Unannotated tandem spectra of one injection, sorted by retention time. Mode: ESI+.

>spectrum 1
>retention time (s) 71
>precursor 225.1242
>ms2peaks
225.1255   69%
211.1060   11%
209.1276   12%
197.1282   90%
179.1177   27%
177.1029   16%
161.1061   46%
151.1217   14%
144.0835   11%
136.0767   14%
134.0957   57%
130.0978   12%
129.0631   10%
120.0811   27%
86.0962   100%
84.0804   16%
84.0428   21%
80.0491   13%
$$$$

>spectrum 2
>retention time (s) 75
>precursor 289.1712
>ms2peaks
282.1853   16%
281.1981   20%
279.1336   26%
271.2117   10%
200.1402   10%
183.1497   22%
183.1146   9%
182.1306   11%
182.0818   34%
181.1342   21%
165.0546   22%
155.1168   13%
142.1228   14%
136.0756   100%
129.1024   43%
120.0798   8%
101.1054   11%
84.0804   94%
$$$$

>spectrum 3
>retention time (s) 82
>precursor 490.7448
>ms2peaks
488.2479   4%
361.6887   8%
361.1890   37%
360.6873   100%
341.1810   5%
261.1225   6%
245.1280   5%
244.1288   5%
229.1544   8%
217.1338   3%
176.1182   2%
129.1017   10%
120.0813   3%
116.0698   14%
110.0706   12%
86.0967   2%
84.0808   5%
84.0445   3%
$$$$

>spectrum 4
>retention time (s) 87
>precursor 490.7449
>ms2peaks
488.2485   5%
361.6904   9%
361.1884   39%
360.6866   100%
341.1823   5%
289.1559   2%
261.1229   5%
246.1297   2%
245.1290   5%
244.1278   7%
217.1328   3%
176.1180   3%
129.1013   8%
120.0802   3%
116.0704   12%
110.0710   11%
84.0799   3%
84.0435   3%
$$$$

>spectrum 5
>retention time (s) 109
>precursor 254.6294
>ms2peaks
251.1485   14%
232.1170   12%
228.1184   19%
227.1127   88%
211.1442   14%
210.0990   10%
169.0595   10%
166.0637   15%
158.1157   25%
156.0837   12%
143.1200   20%
129.1060   10%
120.0788   20%
110.0703   91%
90.0583   11%
86.0966   56%
84.0435   100%
83.0595   23%
$$$$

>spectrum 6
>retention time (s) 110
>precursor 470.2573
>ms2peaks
468.2809   2%
452.2502   6%
245.1317   10%
244.1290   100%
228.0846   3%
227.0852   11%
209.1291   11%
199.0902   6%
182.1346   3%
181.1334   31%
171.0970   3%
153.1392   5%
151.0863   6%
147.0762   10%
130.0485   4%
123.0917   3%
110.0692   2%
86.0960   3%
$$$$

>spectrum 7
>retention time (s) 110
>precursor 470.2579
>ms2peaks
468.2856   3%
452.2440   6%
245.1301   11%
244.1293   100%
227.0858   13%
209.1266   12%
199.0888   7%
182.1340   2%
181.1337   38%
163.1261   3%
153.1391   5%
151.0852   5%
147.0756   11%
139.0863   3%
130.0496   7%
123.0913   3%
110.0697   3%
86.0957   2%
$$$$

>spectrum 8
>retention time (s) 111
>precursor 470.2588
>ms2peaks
468.2785   3%
452.2507   8%
245.1335   14%
244.1297   100%
229.1533   5%
227.0849   7%
209.1286   13%
199.0885   7%
182.1371   4%
181.1338   37%
163.1235   3%
153.1387   9%
151.0861   4%
147.0764   9%
130.0472   5%
123.0908   4%
110.0701   4%
86.0960   3%
$$$$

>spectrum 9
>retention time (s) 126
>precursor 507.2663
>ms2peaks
507.2664   100%
488.2868   3%
420.2147   3%
377.1943   3%
371.6905   3%
266.1609   9%
248.1524   3%
245.1702   4%
244.1660   31%
226.1553   5%
155.0923   3%
147.1127   6%
130.0862   3%
129.1019   13%
111.0733   3%
110.0710   41%
84.0802   9%
83.0595   3%
$$$$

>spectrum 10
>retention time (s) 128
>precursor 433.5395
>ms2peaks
413.1525   11%
389.1615   14%
388.6621   38%
388.1607   100%
374.1631   11%
349.1553   9%
314.1640   18%
310.1358   11%
296.1547   14%
285.0957   16%
221.0994   23%
217.1134   39%
193.1038   10%
165.0731   10%
110.0684   30%
101.0687   17%
86.0941   16%
84.0423   15%
$$$$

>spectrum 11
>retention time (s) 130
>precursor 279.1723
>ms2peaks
270.1671   3%
263.1623   2%
256.1519   10%
231.1432   3%
230.1389   24%
212.1286   4%
210.1486   3%
208.1491   5%
197.1535   4%
185.1560   4%
183.1412   3%
129.0952   54%
117.0663   5%
116.0644   100%
110.0656   2%
86.0918   26%
84.0761   31%
84.0394   8%
$$$$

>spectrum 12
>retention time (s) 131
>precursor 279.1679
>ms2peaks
270.1649   4%
256.1486   9%
231.1398   3%
230.1353   29%
212.1255   6%
210.1458   3%
208.1432   5%
197.1517   4%
185.1512   5%
183.1369   4%
130.0977   4%
129.0933   57%
120.0735   4%
117.0658   6%
116.0622   100%
86.0902   23%
84.0746   27%
84.0389   7%
$$$$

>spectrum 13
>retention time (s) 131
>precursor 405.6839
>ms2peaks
405.6844   5%
391.1722   8%
292.1099   6%
245.1155   6%
244.1131   36%
239.1345   4%
181.0854   12%
147.0665   12%
147.0338   13%
137.0692   7%
136.0666   100%
130.0402   5%
129.0936   15%
120.0729   6%
119.0407   10%
91.0477   9%
84.0749   5%
84.0385   5%
$$$$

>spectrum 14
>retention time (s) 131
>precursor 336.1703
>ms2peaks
312.1321   14%
298.1364   13%
274.1356   11%
261.1401   13%
244.1496   85%
240.1094   13%
233.1504   33%
226.1133   21%
223.0918   50%
217.1201   12%
195.0996   11%
147.1021   24%
130.0770   17%
129.0926   27%
120.0728   91%
110.0635   100%
86.0905   76%
84.0748   49%
$$$$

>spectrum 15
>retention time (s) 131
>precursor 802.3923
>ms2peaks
802.3921   100%
799.4156   4%
576.2606   3%
504.2101   6%
407.1667   4%
299.1875   5%
281.1776   3%
261.1064   4%
245.1161   5%
244.1127   44%
233.1128   8%
182.1157   3%
181.1221   3%
147.0666   10%
136.0670   4%
130.0405   4%
129.0932   6%
84.0745   7%
$$$$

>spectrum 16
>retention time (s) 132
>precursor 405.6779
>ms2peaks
405.6789   5%
391.1655   7%
292.1056   5%
245.1109   5%
244.1094   39%
227.0842   5%
181.0824   13%
147.0645   12%
147.0317   12%
137.0677   10%
136.0643   100%
130.0392   5%
129.0913   17%
120.0713   7%
119.0392   12%
91.0465   11%
84.0736   7%
84.0375   5%
$$$$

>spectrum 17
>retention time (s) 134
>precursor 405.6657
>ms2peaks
261.1288   10%
244.1023   37%
233.1393   25%
181.0780   12%
180.0562   10%
147.0603   10%
147.0273   10%
137.0632   10%
136.0602   100%
134.0571   7%
130.0358   10%
129.0875   19%
120.0670   29%
119.0364   10%
110.0584   8%
91.0435   8%
86.0866   21%
84.0708   10%
$$$$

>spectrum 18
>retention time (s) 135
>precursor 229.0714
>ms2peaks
229.0694   7%
183.0867   1%
183.0699   2%
182.0771   10%
181.0740   100%
153.0844   2%
129.0857   1%
125.0544   15%
84.0705   3%
$$$$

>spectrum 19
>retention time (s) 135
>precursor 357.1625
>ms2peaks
342.2018   18%
339.1552   37%
325.1779   12%
261.1076   20%
228.1386   17%
227.1109   16%
227.0911   10%
226.0869   93%
213.1174   24%
198.0965   15%
148.0395   87%
130.0313   28%
129.0838   85%
115.0699   21%
102.0405   27%
86.0841   100%
84.0685   32%
84.0322   53%
$$$$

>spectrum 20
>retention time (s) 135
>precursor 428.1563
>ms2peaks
397.1090   19%
381.1172   15%
380.1180   100%
366.1214   13%
363.1266   15%
314.1269   21%
296.1183   24%
269.0678   49%
266.0873   16%
252.0449   13%
217.0868   55%
183.1234   16%
166.0384   17%
110.0555   65%
104.0371   15%
101.0559   21%
86.0839   27%
84.0322   26%
$$$$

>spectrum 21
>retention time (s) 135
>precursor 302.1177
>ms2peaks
261.0881   17%
244.0942   47%
233.0972   17%
227.0706   21%
197.1017   50%
187.0812   23%
183.0874   28%
169.1088   22%
147.0528   13%
141.0807   11%
136.0562   44%
130.0305   36%
129.0840   20%
127.1054   20%
116.0535   15%
86.0842   100%
84.0688   22%
84.0317   38%
$$$$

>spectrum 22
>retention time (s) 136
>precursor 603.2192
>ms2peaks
603.2197   100%
505.1681   2%
504.1649   6%
407.1289   10%
360.1351   5%
314.1220   4%
261.0815   2%
245.0938   7%
244.0908   62%
233.0924   4%
227.0658   3%
217.0860   2%
197.0980   7%
169.1069   8%
147.0531   14%
136.0542   9%
130.0286   4%
98.0444   2%
$$$$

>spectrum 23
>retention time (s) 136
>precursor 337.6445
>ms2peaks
299.1611   33%
281.1526   5%
271.1720   4%
261.0854   7%
244.1292   5%
233.0914   5%
183.1211   5%
181.1063   11%
155.0947   5%
136.0538   39%
129.0815   25%
120.0617   17%
117.0553   6%
116.0520   100%
110.0535   9%
86.0828   14%
85.0700   6%
84.0673   41%
$$$$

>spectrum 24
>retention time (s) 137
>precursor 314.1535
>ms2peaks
273.0910   10%
272.0884   100%
255.0650   8%
229.1155   37%
227.0749   7%
213.0515   11%
201.0892   28%
200.1163   19%
197.0945   9%
195.0792   19%
188.0616   21%
183.0925   16%
167.0889   13%
155.0914   7%
139.0989   20%
112.0669   13%
104.0348   16%
86.0813   7%
$$$$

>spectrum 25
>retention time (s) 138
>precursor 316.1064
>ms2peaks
273.0872   10%
272.0847   100%
255.0623   6%
240.0896   5%
229.1119   37%
227.0697   7%
213.0473   9%
202.0541   5%
201.0857   11%
200.1131   16%
188.0596   20%
183.0894   11%
130.0246   6%
129.0780   10%
112.0656   11%
104.0327   18%
86.0797   7%
84.0282   7%
$$$$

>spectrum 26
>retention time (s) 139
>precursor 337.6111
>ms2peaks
268.1112   4%
262.0732   2%
261.0709   13%
245.0833   10%
244.0796   100%
234.0860   2%
233.0815   20%
227.0575   12%
171.0777   15%
147.0468   21%
144.0910   5%
143.0887   76%
136.0482   10%
130.0232   16%
120.0548   3%
101.0507   2%
86.0790   2%
84.0267   7%
$$$$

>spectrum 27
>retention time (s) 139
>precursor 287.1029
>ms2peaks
215.0896   7%
214.0863   57%
197.0631   6%
186.0978   20%
169.0744   15%
157.0758   5%
156.0634   4%
155.0490   7%
142.0685   37%
139.0682   2%
127.0606   14%
120.0561   14%
117.0484   5%
116.0467   100%
113.0474   4%
112.0640   13%
111.0687   3%
86.0799   3%
$$$$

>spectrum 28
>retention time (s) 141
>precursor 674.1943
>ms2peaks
674.1944   21%
506.1323   3%
505.1305   19%
504.1284   69%
431.1291   5%
407.0980   3%
403.1410   2%
268.1038   6%
261.0630   8%
245.0737   12%
244.0725   100%
233.0741   14%
227.0497   5%
171.0723   3%
147.0420   16%
143.0846   5%
136.0437   4%
130.0192   5%
$$$$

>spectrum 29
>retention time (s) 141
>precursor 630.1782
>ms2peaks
630.1781   100%
628.2256   3%
627.2269   6%
391.1069   6%
387.1151   4%
385.1560   4%
369.1060   5%
245.0748   7%
244.0724   59%
240.0789   8%
227.0515   5%
222.0707   4%
215.0903   3%
147.0420   16%
130.0195   7%
129.0717   18%
120.0526   8%
84.0608   3%
$$$$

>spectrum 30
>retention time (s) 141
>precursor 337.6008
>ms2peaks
261.0629   9%
245.0760   8%
244.0719   83%
233.0746   15%
227.0516   12%
171.0725   27%
166.0479   10%
159.0536   5%
147.0414   16%
144.0867   7%
143.0845   100%
136.0437   9%
130.0194   13%
129.0730   4%
120.0525   14%
86.0761   6%
84.0613   4%
84.0236   4%
$$$$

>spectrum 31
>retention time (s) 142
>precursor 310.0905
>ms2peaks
310.0883   3%
286.0948   6%
245.1037   10%
245.0901   10%
245.0688   14%
244.1054   100%
226.0999   8%
217.0804   17%
147.0760   14%
130.0537   12%
129.0700   12%
120.0508   19%
116.0419   7%
106.0207   4%
105.0281   3%
104.0266   84%
86.0751   4%
84.0598   19%
$$$$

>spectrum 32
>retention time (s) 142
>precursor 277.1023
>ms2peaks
244.0694   30%
227.0462   17%
212.0959   4%
211.0916   41%
197.0806   9%
190.0916   4%
183.1027   16%
169.0925   12%
166.0446   7%
147.0398   11%
130.0171   25%
120.0503   8%
101.0465   4%
98.0351   5%
87.0771   4%
86.0747   100%
84.0593   8%
84.0236   22%
$$$$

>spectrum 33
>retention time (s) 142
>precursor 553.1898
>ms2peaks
553.1901   69%
440.1356   4%
343.1079   7%
310.1312   7%
283.0704   3%
246.0536   2%
245.0507   29%
244.0654   100%
227.0428   4%
211.0886   14%
197.0769   2%
183.1013   11%
169.0890   4%
147.0375   16%
136.0397   5%
130.0153   8%
120.0490   5%
86.0736   5%
$$$$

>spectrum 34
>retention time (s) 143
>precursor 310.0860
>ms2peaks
286.0921   10%
251.0566   6%
245.1059   10%
245.0676   13%
244.1018   100%
226.0955   5%
217.0760   15%
201.0689   5%
199.0621   5%
147.0734   14%
130.0513   9%
129.0676   16%
120.0489   22%
116.0400   14%
104.0251   80%
86.0737   7%
84.0579   21%
84.0225   5%
$$$$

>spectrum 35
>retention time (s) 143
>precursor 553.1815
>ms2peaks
553.1811   73%
440.1282   4%
343.1034   7%
310.1271   7%
283.0648   5%
246.0486   4%
245.0463   44%
244.0616   100%
227.0389   5%
211.0859   14%
197.0739   3%
183.0988   12%
169.0874   4%
147.0352   17%
136.0374   9%
130.0137   7%
120.0468   9%
86.0724   5%
$$$$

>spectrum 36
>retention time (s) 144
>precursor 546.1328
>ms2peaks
546.1326   4%
475.1163   2%
431.1031   7%
403.1183   4%
378.0814   2%
377.0802   21%
376.0770   100%
279.0523   10%
269.0913   2%
268.0872   15%
262.0500   13%
261.0474   84%
234.0627   7%
233.0605   43%
171.0627   6%
143.0756   9%
136.0359   18%
116.0362   15%
$$$$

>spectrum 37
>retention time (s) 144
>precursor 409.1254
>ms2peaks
298.0899   12%
295.0793   3%
227.1080   4%
215.0763   37%
199.1232   9%
197.0697   7%
196.0597   10%
195.0557   100%
169.0834   6%
168.0709   4%
167.0687   48%
153.0570   7%
140.0853   7%
139.0821   83%
129.0637   3%
120.0440   3%
86.0707   16%
83.0357   22%
$$$$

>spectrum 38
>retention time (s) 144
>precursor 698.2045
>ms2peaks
698.2038   47%
529.1520   28%
528.1484   100%
483.1599   20%
482.1564   87%
381.1378   9%
318.0739   30%
313.1027   10%
312.1005   62%
294.0948   14%
268.0871   18%
217.0552   73%
215.0765   11%
211.0826   51%
184.0977   11%
183.0958   84%
171.0625   15%
143.0762   12%
$$$$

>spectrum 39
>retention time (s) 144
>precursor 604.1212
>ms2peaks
604.1217   100%
490.0928   9%
489.0915   35%
461.1085   4%
441.1067   8%
360.0877   11%
326.0748   9%
261.0468   19%
245.0410   8%
244.0574   3%
233.0609   15%
229.0505   5%
227.0361   21%
197.0708   14%
169.0836   30%
136.0356   31%
116.0365   11%
86.0712   3%
$$$$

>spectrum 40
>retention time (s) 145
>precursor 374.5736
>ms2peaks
245.0886   11%
245.0712   11%
244.0905   100%
233.0239   43%
226.0862   8%
217.0672   17%
215.0184   11%
185.0352   34%
168.0329   6%
167.0301   64%
147.0670   12%
130.0457   6%
129.0623   7%
120.0434   6%
104.0203   8%
102.0233   8%
84.0548   7%
84.0179   6%
$$$$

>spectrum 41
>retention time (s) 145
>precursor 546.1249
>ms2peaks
377.0755   12%
376.0706   53%
287.0917   12%
286.0883   100%
279.0467   7%
268.0829   7%
262.0456   8%
261.0435   43%
235.0708   6%
233.0566   28%
215.0724   8%
211.0796   14%
183.0927   18%
171.0596   5%
143.0743   7%
136.0337   41%
116.0343   9%
86.0697   7%
$$$$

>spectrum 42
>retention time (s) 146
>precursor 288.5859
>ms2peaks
252.0727   6%
251.0694   48%
224.0853   4%
223.0839   41%
206.0620   2%
183.0901   3%
179.0791   2%
178.0762   25%
161.0565   3%
138.0213   3%
117.0362   5%
116.0328   72%
111.0382   6%
110.0354   100%
95.0292   3%
93.0145   2%
86.0682   23%
83.0332   4%
$$$$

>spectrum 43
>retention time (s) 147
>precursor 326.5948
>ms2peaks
310.1076   15%
245.0498   10%
244.0468   100%
227.0257   16%
213.0878   19%
211.0727   4%
198.0617   3%
197.0622   16%
191.0814   4%
186.1052   4%
185.1022   44%
183.0881   3%
169.0764   21%
147.0262   22%
130.0054   14%
101.0367   3%
86.0671   35%
84.0158   8%
$$$$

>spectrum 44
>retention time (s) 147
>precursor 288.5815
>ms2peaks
252.0688   6%
251.0660   49%
224.0824   4%
223.0803   41%
211.0727   3%
206.0588   3%
183.0872   3%
179.0761   2%
178.0736   24%
161.0547   4%
138.0186   4%
117.0339   4%
116.0310   82%
111.0361   5%
110.0336   100%
95.0282   2%
86.0672   28%
83.0317   2%
$$$$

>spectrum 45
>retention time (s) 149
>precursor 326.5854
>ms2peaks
310.0986   15%
245.0422   12%
244.0394   100%
227.0206   16%
217.0407   5%
213.0813   17%
213.0456   6%
211.0677   5%
197.0555   16%
191.0763   5%
185.0969   46%
169.0714   27%
147.0221   27%
130.0019   13%
128.0595   14%
116.0271   4%
86.0646   37%
84.0138   7%
$$$$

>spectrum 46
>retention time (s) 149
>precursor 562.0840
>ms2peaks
562.0834   4%
431.0363   1%
361.0658   2%
360.0630   14%
334.0208   2%
317.0193   1%
316.0168   9%
230.0733   12%
229.0703   100%
203.0281   7%
185.0239   10%
183.0824   1%
175.0435   6%
157.0394   2%
141.0135   3%
130.0379   9%
112.0339   1%
104.0142   11%
$$$$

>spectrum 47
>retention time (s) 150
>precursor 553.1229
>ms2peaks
553.1230   100%
536.1021   4%
440.0811   19%
343.0653   10%
326.0527   6%
325.0627   18%
309.0268   11%
245.0220   4%
239.0481   6%
230.0254   19%
229.0671   36%
212.0222   15%
211.0632   9%
184.0374   6%
183.0786   7%
167.0177   8%
125.0227   5%
86.0631   6%
$$$$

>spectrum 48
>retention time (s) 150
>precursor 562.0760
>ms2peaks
562.0760   4%
361.0598   3%
360.0583   14%
334.0129   2%
316.0124   8%
244.0335   2%
230.0691   12%
230.0254   2%
229.0671   100%
203.0250   7%
185.0209   11%
183.0785   2%
175.0408   7%
157.0360   2%
141.0117   4%
130.0362   11%
104.0130   13%
86.0624   2%
$$$$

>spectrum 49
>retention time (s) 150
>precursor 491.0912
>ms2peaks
344.0452   3%
263.0345   5%
245.0318   1%
236.0524   1%
235.0507   11%
231.0686   1%
230.0664   12%
229.0637   100%
183.0763   1%
137.0238   2%
136.0211   22%
120.0328   1%
119.0010   2%
$$$$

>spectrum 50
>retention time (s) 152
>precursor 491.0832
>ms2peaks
374.0205   1%
344.0391   5%
264.0333   1%
263.0302   6%
245.0261   3%
235.0473   10%
231.0662   1%
230.0622   11%
229.0602   100%
227.0084   1%
217.0437   2%
199.0262   1%
183.0745   2%
137.0229   3%
136.0190   24%
120.0309   3%
118.9990   1%
86.0601   1%
$$$$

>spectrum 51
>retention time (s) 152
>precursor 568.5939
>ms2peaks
468.0446   5%
339.0575   7%
329.0413   3%
231.0166   12%
230.0150   100%
228.0726   2%
227.0221   2%
226.0215   21%
214.0640   2%
212.9960   8%
198.0390   7%
197.0443   3%
183.0708   2%
133.0033   4%
129.0465   9%
115.0373   5%
86.0594   6%
84.0445   3%
$$$$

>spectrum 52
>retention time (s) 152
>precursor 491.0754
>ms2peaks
374.0069   2%
344.0335   4%
263.0265   6%
246.0261   5%
245.0238   29%
235.0437   13%
230.0594   14%
229.0568   100%
217.0410   4%
213.0335   2%
199.0236   2%
154.0067   5%
137.0200   2%
136.0167   27%
120.0289   8%
118.9982   3%
116.0207   2%
86.0593   2%
$$$$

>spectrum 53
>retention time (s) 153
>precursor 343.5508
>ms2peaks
311.0459   13%
230.0556   10%
229.0533   100%
217.0390   7%
215.0397   8%
214.0354   44%
197.0167   17%
186.0524   21%
169.0330   34%
157.0397   7%
156.0256   17%
155.0127   10%
142.0342   37%
127.0289   14%
120.0271   10%
116.0184   6%
112.0362   20%
86.0581   20%
$$$$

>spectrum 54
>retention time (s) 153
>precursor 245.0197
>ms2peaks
245.0207   100%
217.0381   8%
200.0183   2%
172.0352   8%
155.0078   4%
154.0056   38%
152.9993   4%
148.0087   2%
137.0088   2%
126.0216   1%
125.9861   1%
125.0140   1%
121.0294   3%
120.0273   35%
119.9935   1%
103.0096   2%
98.0153   6%
86.0586   2%
$$$$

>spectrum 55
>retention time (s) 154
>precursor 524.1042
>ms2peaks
410.0977   7%
409.0927   28%
381.1115   12%
326.0586   5%
313.0512   14%
312.0492   96%
311.0700   7%
310.0705   37%
215.0408   8%
213.0614   22%
198.0415   10%
197.0384   100%
185.0803   21%
183.0651   5%
170.0581   7%
169.0560   75%
116.0173   24%
86.0567   18%
$$$$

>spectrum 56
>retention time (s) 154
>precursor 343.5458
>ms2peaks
311.0420   10%
230.0492   10%
229.0495   100%
214.0317   48%
186.0497   16%
185.0791   7%
183.0645   14%
169.0300   15%
156.0250   22%
155.0105   14%
142.0557   7%
142.0329   41%
132.0420   10%
127.0269   11%
120.0262   20%
116.0167   19%
112.0350   18%
86.0566   29%
$$$$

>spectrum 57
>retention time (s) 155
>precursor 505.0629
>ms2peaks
277.0234   4%
250.0444   2%
249.0420   11%
231.0509   1%
230.0494   12%
229.0465   100%
183.0623   2%
137.0144   1%
136.0109   19%
118.9921   1%
86.0550   6%
$$$$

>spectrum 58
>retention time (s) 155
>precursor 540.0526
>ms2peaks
537.0451   5%
418.0435   6%
409.0482   5%
316.0370   7%
308.0522   7%
294.0421   6%
228.0272   17%
216.0402   10%
215.0375   100%
211.0444   10%
201.0461   7%
200.0449   66%
183.0629   16%
183.0257   9%
155.0445   15%
141.0348   9%
125.9952   5%
86.0555   22%
$$$$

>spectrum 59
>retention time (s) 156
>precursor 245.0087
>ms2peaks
245.0089   100%
218.0300   2%
217.0273   9%
199.0260   1%
172.0277   5%
156.0011   1%
154.9994   3%
153.9982   42%
152.9913   7%
148.0034   1%
130.9856   2%
126.0165   2%
125.0097   2%
121.0242   5%
120.0218   59%
103.0027   1%
98.0124   12%
91.0102   1%
$$$$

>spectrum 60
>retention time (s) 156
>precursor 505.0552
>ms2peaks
468.0164   2%
277.0204   4%
250.0420   2%
249.0381   10%
231.0032   2%
230.0453   10%
230.0013   20%
229.0428   100%
226.0088   4%
212.9823   3%
198.0285   1%
197.0335   2%
183.0595   2%
137.0116   2%
136.0088   15%
120.0229   2%
116.0126   2%
86.0539   5%
$$$$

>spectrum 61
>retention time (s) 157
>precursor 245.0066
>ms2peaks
245.0066   100%
218.0253   2%
217.0271   8%
172.0272   3%
155.9991   1%
154.9999   2%
153.9964   33%
152.9898   4%
148.0046   1%
137.0014   1%
130.9833   1%
126.0178   1%
125.0079   1%
121.0236   5%
120.0207   54%
111.9712   1%
103.0034   1%
98.0107   13%
$$$$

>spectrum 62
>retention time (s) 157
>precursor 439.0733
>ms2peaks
439.0736   70%
342.0691   5%
327.0485   7%
326.0457   36%
325.0699   10%
324.0677   54%
296.0857   5%
229.0408   39%
213.0524   10%
212.0417   9%
211.0391   100%
185.0734   4%
184.0605   6%
183.0579   56%
125.9913   5%
116.0124   24%
98.0122   7%
86.0533   46%
$$$$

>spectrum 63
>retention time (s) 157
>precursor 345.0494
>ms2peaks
252.0271   8%
251.0251   77%
234.0078   7%
230.0436   6%
229.0410   60%
224.0464   6%
223.0441   51%
217.0411   5%
211.0395   5%
206.0280   4%
183.0581   7%
179.0474   5%
178.0451   32%
165.9781   7%
137.9977   5%
116.0128   28%
110.0160   100%
86.0531   28%
$$$$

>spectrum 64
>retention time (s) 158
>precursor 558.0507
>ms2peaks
362.0166   2%
361.0155   22%
360.0126   100%
296.0493   2%
264.0114   4%
263.0082   25%
199.0453   3%
195.0158   1%
171.0636   3%
125.9915   2%
98.0100   2%
$$$$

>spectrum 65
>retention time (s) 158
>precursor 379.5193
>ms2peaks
345.0153   14%
344.0114   72%
326.0107   20%
268.0320   49%
245.0065   82%
229.0042   31%
226.9901   58%
219.0385   13%
217.0253   99%
199.0083   28%
183.0212   14%
171.0274   44%
169.0137   12%
143.0458   56%
120.0212   45%
118.0272   100%
102.0036   43%
84.0018   23%
$$$$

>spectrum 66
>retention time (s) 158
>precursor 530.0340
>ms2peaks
530.0347   16%
399.0057   4%
377.0400   2%
376.0367   7%
303.0033   2%
302.0001   11%
283.9984   4%
274.0197   3%
245.0072   2%
230.0435   12%
229.0410   100%
217.0258   2%
183.0576   2%
156.0067   2%
155.0045   26%
128.0254   2%
127.0233   30%
120.0209   8%
$$$$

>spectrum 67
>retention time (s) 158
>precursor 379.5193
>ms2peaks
344.0111   75%
326.0092   20%
268.0323   53%
245.0068   75%
229.0037   38%
226.9903   54%
217.0259   76%
199.0091   24%
183.0202   22%
171.0269   46%
169.0493   13%
169.0129   15%
143.0465   70%
141.0322   14%
120.0208   51%
118.0271   100%
102.0040   48%
84.0019   27%
$$$$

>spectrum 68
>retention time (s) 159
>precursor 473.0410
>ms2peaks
473.0409   7%
377.0396   1%
376.0368   7%
342.0140   2%
263.0089   1%
246.0080   2%
245.0069   12%
231.0473   1%
230.0433   12%
229.0409   100%
218.0284   2%
217.0261   15%
183.0587   2%
132.0363   1%
120.0207   6%
86.0534   2%
$$$$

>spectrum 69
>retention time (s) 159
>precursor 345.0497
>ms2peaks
319.0550   5%
252.0256   14%
251.0254   93%
234.0090   7%
230.0438   10%
229.0403   68%
224.0448   6%
223.0444   49%
217.0440   6%
206.0254   5%
183.0589   11%
178.0453   34%
165.9768   11%
137.9974   6%
116.0125   46%
111.0165   6%
110.0159   100%
86.0532   31%
$$$$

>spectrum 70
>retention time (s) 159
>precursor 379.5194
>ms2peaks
345.0116   13%
344.0116   73%
326.0080   18%
316.0079   13%
268.0330   48%
245.0063   71%
229.0025   23%
226.9906   65%
217.0254   72%
199.0092   23%
183.0227   13%
171.0273   41%
169.0148   14%
143.0468   51%
120.0206   39%
118.0268   100%
102.0032   43%
84.0021   21%
$$$$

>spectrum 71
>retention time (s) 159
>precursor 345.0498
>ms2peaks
252.0282   12%
251.0257   90%
234.0078   11%
230.0412   8%
229.0411   74%
227.0640   5%
224.0487   7%
223.0441   56%
217.0415   9%
211.0419   6%
183.0570   10%
178.0462   27%
165.9786   10%
137.9990   6%
116.0125   59%
111.0184   6%
110.0163   100%
86.0533   39%
$$$$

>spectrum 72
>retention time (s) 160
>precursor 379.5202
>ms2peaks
344.0117   79%
326.0091   27%
268.0327   55%
245.0060   95%
229.0420   30%
229.0045   46%
226.9906   49%
217.0259   86%
199.0071   26%
183.0222   24%
171.0284   55%
143.0474   56%
141.0319   23%
120.0218   47%
118.0281   100%
116.0138   20%
102.0044   62%
84.0017   30%
$$$$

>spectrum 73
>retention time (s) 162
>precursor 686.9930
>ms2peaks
685.0294   35%
533.9556   9%
441.0311   9%
440.0334   26%
343.0258   6%
287.9763   10%
230.0450   14%
229.0416   100%
216.9750   22%
211.9986   15%
207.0094   10%
188.9952   7%
185.0013   12%
183.0584   7%
166.9984   12%
157.0195   8%
120.0213   15%
86.0536   8%
$$$$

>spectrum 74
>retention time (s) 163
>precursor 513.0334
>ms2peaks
472.0594   5%
455.0400   12%
427.0603   4%
342.0125   10%
292.0217   5%
245.9957   11%
244.9926   100%
226.9907   6%
217.0266   13%
199.0458   14%
195.0161   6%
171.0647   29%
167.0346   4%
125.9928   4%
120.0213   16%
101.0209   4%
86.0535   4%
84.0023   6%
$$$$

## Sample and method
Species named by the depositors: Escherichia coli
Acquired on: maXis 4G
Material: culture supernatant
Medium: tryptic soy broth
Extract: solid-phase extraction, methanol eluate
Dataset: AMG Bloom Attack
